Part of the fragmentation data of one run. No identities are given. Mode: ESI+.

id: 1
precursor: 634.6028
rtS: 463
Mz: [109.103,123.117,137.131,149.137,177.164,189.163,245.222,250.256,252.269,261.221,262.253,263.242,264.268,265.271,266.275,269.236,280.259,293.217,294.218,313.275,313.290,335.268,337.274,337.298,339.286,356.288,361.278,389.361,598.599,599.505,601.543,616.417,616.511,616.606,617.516]
int: [2,2,2,2,2,3,4,3,6,7,28,3,19,25,11,3,11,3,7,7,6,3,100,5,11,3,2,3,7,67,4,3,8,82,71]

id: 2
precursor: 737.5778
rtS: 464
Mz: [184.073,186.075,240.238,263.237,264.242,314.290,387.289,389.306,390.308,437.326,438.330,439.302,439.337,439.352,440.310,440.345,463.309,463.343,464.311,464.346,465.364,466.363,491.365,492.369,562.493,575.504,576.396,576.509,578.379,578.500,601.518,604.525,702.577,719.557,719.614,720.564]
int: [4,2,4,4,3,4,5,8,6,14,19,16,13,3,9,30,14,26,17,48,17,22,4,5,2,16,2,100,2,4,4,8,11,3,3,3]

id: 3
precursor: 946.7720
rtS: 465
Mz: [261.221,489.355,493.389,529.387,595.471,599.504,600.507,601.514,602.525,611.466,612.471,613.483,615.496,616.503,617.510,618.517,619.521,627.463,628.464,629.474,631.486,633.503,647.485,753.609,771.605,779.610,793.640,811.647,875.709,877.725,893.719,895.733,911.730,928.745,929.737,946.762]
int: [2,2,4,2,2,4,2,4,2,4,2,2,5,3,8,2,2,3,3,5,3,2,2,3,2,2,4,4,4,10,17,7,18,3,2,100]

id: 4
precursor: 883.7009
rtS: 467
Mz: [179.143,241.193,259.205,273.185,277.216,291.195,313.272,351.251,465.347,524.479,529.391,573.491,575.498,587.466,589.483,601.446,601.521,603.464,603.534,609.453,627.463,629.477,652.600,698.609,759.570,767.610,776.599,783.617,785.630,814.655,823.623,825.634,835.657,865.694,880.900,883.701]
int: [1,1,1,1,7,1,1,1,1,1,1,1,3,1,23,1,1,2,1,2,22,1,3,1,1,1,3,1,1,1,1,1,1,8,1,100]

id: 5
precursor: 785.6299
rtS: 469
Mz: [264.269,265.272,282.280,491.408,586.593,587.595,589.606,604.602,605.606,613.479,623.616,767.657]
int: [19,12,2,2,2,13,2,6,41,5,5,100]

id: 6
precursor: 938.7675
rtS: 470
Mz: [261.219,277.218,313.274,453.358,467.373,489.358,491.373,493.391,495.399,505.357,507.368,531.402,573.486,575.502,576.503,577.515,589.483,591.499,597.488,605.474,613.485,631.493,647.489,713.574,727.595,743.596,745.598,851.711,853.729,867.712,869.722,885.719,903.740,920.751,935.796,938.763]
int: [1,1,3,2,11,2,3,1,1,1,5,1,2,8,1,2,3,4,2,1,5,1,1,1,2,1,2,2,11,1,7,1,1,5,1,100]

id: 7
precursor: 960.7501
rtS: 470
Mz: [264.270,313.274,337.275,491.375,493.387,505.375,515.374,545.381,573.489,575.502,599.502,600.609,601.517,609.451,611.465,615.496,618.617,627.463,629.476,635.467,636.628,643.457,645.471,653.476,771.612,785.630,873.700,875.725,891.703,907.698,909.716,925.709,942.723,943.723,957.745,960.749]
int: [2,1,1,1,1,1,1,1,1,13,4,1,10,1,2,1,9,3,3,1,1,1,2,3,1,1,1,1,10,2,5,2,10,3,1,100]

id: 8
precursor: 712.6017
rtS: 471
Mz: [155.105,211.207,239.239,327.254,337.277,339.289,341.286,353.268,381.305,387.291,409.339,411.309,412.318,413.309,415.320,438.324,439.302,439.341,467.372,495.405,521.452,523.471,549.484,551.504,578.528,579.521,579.557,677.545,677.567,695.564,710.315,712.607]
int: [3,2,1,2,3,2,1,2,3,1,1,3,2,2,1,1,3,49,49,2,1,34,2,6,2,4,2,3,2,8,1,100]

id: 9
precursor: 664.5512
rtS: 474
Mz: [123.116,133.101,135.119,203.179,217.192,297.257,298.259,299.265,313.274,314.278,315.279,316.272,317.276,339.289,340.294,365.296,367.286,369.299,379.286,389.307,390.308,391.312,393.297,405.301,407.315,559.469,573.494,587.504,608.391,627.533,628.537,629.541,646.557,646.624,647.552,662.464]
int: [2,2,2,3,3,4,4,4,26,47,26,11,7,4,5,3,19,4,11,9,28,27,5,5,16,11,4,7,3,3,3,56,3,4,100,3]

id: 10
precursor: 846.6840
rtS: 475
Mz: [293.211,517.425,519.440,531.408,549.414,613.483,629.476,661.613,793.633,795.647,811.643,828.665,829.649,846.672]
int: [11,5,20,2,20,3,40,100,2,5,9,2,6,78]

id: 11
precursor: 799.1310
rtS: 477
Mz: [184.073,252.272,253.272,264.269,265.273,266.276,282.283,283.279,355.073,370.369,371.368,394.369,439.336,453.358,465.310,465.329,468.413,477.361,575.510,577.516,590.607,605.600,605.625,606.608,616.611,617.604,618.610,618.651,619.632,620.625,635.618,636.622,780.661,796.173]
int: [4,7,6,44,57,18,7,3,3,5,6,3,3,7,2,4,5,2,7,14,3,3,3,22,13,28,100,6,16,17,8,44,6,4]

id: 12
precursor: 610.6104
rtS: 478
Mz: [252.271,263.238,264.269,281.055,282.282,313.274,337.275,337.301,339.291,355.069,575.503,576.183,592.413,593.506]
int: [2,7,17,2,3,57,48,3,7,6,100,3,3,8]

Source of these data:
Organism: Rattus norvegicus
Method: QTOF positive mode
Material: mammary gland fat pad
Title: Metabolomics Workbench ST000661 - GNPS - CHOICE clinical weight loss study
